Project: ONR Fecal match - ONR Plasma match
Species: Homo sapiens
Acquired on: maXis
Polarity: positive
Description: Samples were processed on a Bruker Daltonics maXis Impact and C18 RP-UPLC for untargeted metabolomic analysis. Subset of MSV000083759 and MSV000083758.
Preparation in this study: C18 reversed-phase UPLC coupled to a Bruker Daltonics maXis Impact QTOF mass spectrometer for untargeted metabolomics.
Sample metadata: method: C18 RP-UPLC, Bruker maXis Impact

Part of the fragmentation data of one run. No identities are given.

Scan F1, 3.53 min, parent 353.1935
strong (>30%): 353.1939
medium (5-30%): 351.1801 351.1368
weak (<5%): 337.1669 335.1833 335.1441 223.0854 221.0769 196.0916 188.0680 181.0504 167.0693 153.0574 135.0839 126.0921 123.0403

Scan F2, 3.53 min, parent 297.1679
strong (>30%): 297.1687
medium (5-30%): 295.1501 295.1140 280.1665 279.1208 261.1619 222.0808 205.0759 184.0743 169.0535 157.0523 135.0447 121.0999 121.0628 107.0489 99.0465
weak (<5%): 223.0839 219.0634 213.0482 207.0892 193.0211 181.0851 179.0399 169.1014 167.0684 167.0448 141.0228 95.0486

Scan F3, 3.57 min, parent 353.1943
strong (>30%): 353.1931 351.1769
medium (5-30%): 351.1405 335.1430 249.0644 231.0542 213.0421 152.0707 151.0379 150.0550
weak (<5%): 337.1659 333.1453 293.1359 291.1530 279.1121 263.1346 255.1005 249.1019 206.0894 193.0880 181.0485 165.0920 165.0778 163.0886 124.0742 107.0493

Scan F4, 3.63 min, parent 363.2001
strong (>30%): 363.1986
medium (5-30%): 167.0714 163.0762
weak (<5%): 284.0929 225.0461 213.0432 195.1053 164.0800 161.0976 137.0619

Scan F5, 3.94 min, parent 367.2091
strong (>30%): 367.2108 365.1937
medium (5-30%): 365.1567 351.2159 349.2016 349.1633 235.0947
weak (<5%): 352.2157 351.1791 339.0113 335.1476 307.1519 291.1196 279.1608 251.1244 251.0874 181.0482 167.0650 165.0523 149.0946 149.0576 147.0802 129.0686 121.0655 109.0655 99.0781 99.0424 93.0743

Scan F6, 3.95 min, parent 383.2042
strong (>30%): 383.2036 381.2224 381.1898
medium (5-30%): 381.1462 365.1920 363.1769 251.1255 167.0688 140.0681
weak (<5%): 363.1399 351.1768 325.1606 307.1544 293.1389 283.1507 261.0676 249.1491 241.1039 239.1284 211.1023 209.0830 181.0490 159.0793 151.1128 135.0793 127.0370 123.0852 116.9874

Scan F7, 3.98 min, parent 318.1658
strong (>30%): 181.0497
medium (5-30%): 318.1635 303.1305 270.2048 245.1492 229.1482 225.0986 201.0060 189.0925 175.1081 167.0710 161.0990 150.0880 145.1019 137.0567 127.1145 121.1014 121.0642 109.0644 107.0864 107.0510 98.9747

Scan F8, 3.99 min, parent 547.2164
strong (>30%): 547.2156 285.1315
medium (5-30%): 305.1369 286.1339 267.1564
weak (<5%): 545.2659 545.1975 319.1058 307.1146 301.0985 245.0686 181.0492 137.0598

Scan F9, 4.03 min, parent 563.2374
strong (>30%): 319.1060 301.0969
medium (5-30%): 563.2344 320.1113 305.1353 302.0982 285.1337 263.0805 245.0711 227.0602
weak (<5%): 561.1947 393.1853 321.1165 307.1149 305.0899 303.0977 295.1533 291.1197 264.0835 228.0633 209.0500 191.0663

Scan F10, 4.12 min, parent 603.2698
strong (>30%): 415.1649 263.0814 245.0704 227.0600
medium (5-30%): 416.1680
weak (<5%): 433.1757 417.1702 395.2041 281.0915 264.0838 246.0745 233.0769 228.0642

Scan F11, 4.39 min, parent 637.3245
strong (>30%): 637.3238 344.1739 343.1665
medium (5-30%): 512.2407 470.2624 469.2578 345.1772
weak (<5%): 513.2445 346.1795

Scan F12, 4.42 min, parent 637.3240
strong (>30%): 637.3239 344.1735 343.1674
medium (5-30%): 512.2408 469.2577 345.1758 335.1829
weak (<5%): 513.2426 510.2256 470.2614 351.1776 346.1797 329.1533 323.1444 321.1695

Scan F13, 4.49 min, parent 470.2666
strong (>30%): 470.2667 468.2664 467.2627 345.1818
medium (5-30%): 451.2668 449.2548 351.1816 351.1400 347.1891 346.1863 344.1778 335.1805 265.1448 225.1106 180.1033 166.0880 156.0762 140.0685
weak (<5%): 449.2134 333.0800 303.1685 288.0959 267.1551 165.0901 152.0721 149.0939 125.0957 110.0706

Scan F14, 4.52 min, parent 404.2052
strong (>30%): 404.2034 389.1923 344.1830 181.0490
medium (5-30%): 387.1771 377.1396 365.1457 345.1894 331.1563 249.1436 225.0468 208.0713 208.0344 177.0506 175.1087 167.0690 165.0905 153.0544 151.0751 151.0397 147.0789 137.0604 127.1110 125.0578 123.0442 121.0655 109.0645 107.0493

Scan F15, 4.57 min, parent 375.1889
strong (>30%): 375.1860 204.0642
medium (5-30%): 373.2096 357.1657 329.1480 285.1166 277.0836 263.1287 251.0759 235.0928 207.0998 206.0438 205.0608 185.1275 179.0347 173.0955 161.0952 151.0761 149.0608 148.0749 147.1186 139.0760 138.0625 135.1162 127.0753 123.0857 119.0867
weak (<5%): 136.0755

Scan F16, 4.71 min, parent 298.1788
strong (>30%): 285.1611 272.1527 225.1405 213.1395 212.1300 178.0870 166.0865 126.0919
medium (5-30%): 286.1653 271.1446 270.1371 269.1313 267.1503 226.1446 224.1367 211.1238 211.0753 198.1162 180.1026 152.0707 148.0763 134.0962 124.0760 120.0824 108.0811 107.0499 96.0814 83.0855

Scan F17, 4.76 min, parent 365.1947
strong (>30%): 365.1946 363.1786
medium (5-30%): 363.2164 349.1986 267.1564 249.1478 249.1086 207.1011 167.0726 165.0911 123.0788 123.0425 109.0650 107.0514
weak (<5%): 347.1878 210.1185 173.0600 163.1113 151.1109 151.0739 147.1191 145.1014 135.0799 133.1012 121.1041 107.0872 99.0452 98.9755

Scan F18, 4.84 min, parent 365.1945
strong (>30%): 365.1941 363.2147 363.1802
medium (5-30%): 349.2028 347.1796 345.1678 267.1588 249.1475 249.1101 225.1149 181.0504 173.0970 163.1128 161.0938 149.1021 135.0824 133.1033 123.0422 121.1041 109.1006 107.0846 95.0851
weak (<5%): 167.0703 165.0918 131.0862 123.0800 105.0690 95.0479

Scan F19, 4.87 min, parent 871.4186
strong (>30%): 871.4171 594.3398 593.3359 468.2522
medium (5-30%): 869.4091 749.3489 748.3436 746.3263 700.3739 685.3784 684.3753 651.2082 595.3314 579.2333 559.2870 470.2587 469.2585 469.2093 451.2729 451.2363 449.2595 449.2185 435.2372 345.1803 344.1732 305.0692 209.0813 180.1030

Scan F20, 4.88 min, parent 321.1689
strong (>30%): 321.1690 203.0694
medium (5-30%): 319.1514 175.0759 164.0735
weak (<5%): 319.1809 261.1109 255.0707 249.1448 245.0735 217.0800 204.0734 185.0476 177.0559 166.0880 161.0919 159.0832 155.0394 153.0899 151.0778 150.0574 149.0976 131.0837 121.1006 96.0809

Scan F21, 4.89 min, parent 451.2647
strong (>30%): 451.2671 449.2525
medium (5-30%): 449.2170 433.2589 431.2372 335.1857 335.1550 295.1543 265.1075 251.1256 191.1039 125.0963
weak (<5%): 448.2403 394.2351 393.2283 393.1856 336.1592 333.1678 309.1669 235.0961 227.1298 209.0804 207.1005 189.1225 165.0925 163.0725 151.0762 139.0748

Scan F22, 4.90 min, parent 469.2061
strong (>30%): 469.2058 467.2621
medium (5-30%): 466.2452 449.2556 351.1810 347.1583 345.1472 251.1250 125.0963
weak (<5%): 466.2897 425.2136 409.2254 407.2359 367.2086 330.1294 311.1467 287.1425 267.1221 225.0733 180.1011 179.1128 167.1110 163.1133 147.1171 139.0760 133.1014 126.0918 123.0809

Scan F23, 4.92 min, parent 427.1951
strong (>30%): 427.1956 425.2513 425.2157
medium (5-30%): 424.2425 351.2138 273.2242 267.1214 253.1047 209.0784 139.0747 123.0814
weak (<5%): 309.1677 239.0906 211.0935 189.1139 183.0650 175.1073 171.1001 153.0930 151.0774 141.0910 137.0948 125.0967 125.0611 111.0809 107.0847 95.0860 93.0694

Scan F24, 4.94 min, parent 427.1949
strong (>30%): 427.1949 425.2166 209.0801
medium (5-30%): 424.2413 351.2121 301.1914 267.1218 217.1419
weak (<5%): 412.3210 266.1087 265.1013 239.0870 227.1290 211.0939 210.0850 195.1041 183.1076 183.0630 161.1325 153.0903 135.1161 135.0798 125.0943 125.0589 123.0807 107.0843 95.0851 81.0690

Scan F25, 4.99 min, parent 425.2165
strong (>30%): 425.2157
medium (5-30%): 423.2357 423.2004 351.2159 209.0791
weak (<5%): 422.2607 422.2285 407.2012 405.2250 349.2005 307.1495 265.1077 245.0728 231.0543 227.0621 217.1047 193.1227 167.0697 163.1126 153.0936 151.0748 149.0978 139.0760 133.1019 125.0962 123.0447 109.1003 99.0448

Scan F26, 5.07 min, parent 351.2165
strong (>30%): 351.2130 349.1997
medium (5-30%): 349.1651 334.1955 333.1583 258.0629 209.0791 191.1035 185.1358 183.1030 175.0724 165.0921 163.0747 150.0920 149.0963 147.1174 135.1167 133.0998 125.0607 123.0823 123.0466 121.1007 121.0644 119.0860 107.0851 105.0727 99.0435 93.0707

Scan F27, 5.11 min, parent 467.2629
strong (>30%): 467.2568 465.2779 465.2483 251.1263
medium (5-30%): 464.2725 464.2365 449.2546 447.2364 409.2177 397.1895 391.2060 367.2112 365.1940 351.1805 349.2004 309.1681 301.1554 293.1353 291.1586 265.1436 252.1292 233.1146 209.1195 207.1005 167.0691 165.0898 163.0727 123.0438

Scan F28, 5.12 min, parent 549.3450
strong (>30%): 549.3442 300.1841 299.1766
medium (5-30%): 426.2722 425.2680 424.2608 301.1878
weak (<5%): 547.3284 302.1912

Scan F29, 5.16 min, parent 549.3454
strong (>30%): 549.3447 300.1842 299.1772
medium (5-30%): 426.2719 425.2679 424.2619 301.1870
weak (<5%): 547.3207

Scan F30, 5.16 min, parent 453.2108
strong (>30%): 453.2101 451.2682 335.1843
medium (5-30%): 450.2559 433.2571 393.2253 377.1933 336.1880 309.1687 265.1073 251.1266 209.0795 125.0965
weak (<5%): 435.2350 433.2231 349.2007 291.1571 267.1200 245.1396 245.0674 235.0953 227.0610 213.0430 210.0859 171.1036 167.0697 165.0894 107.0867
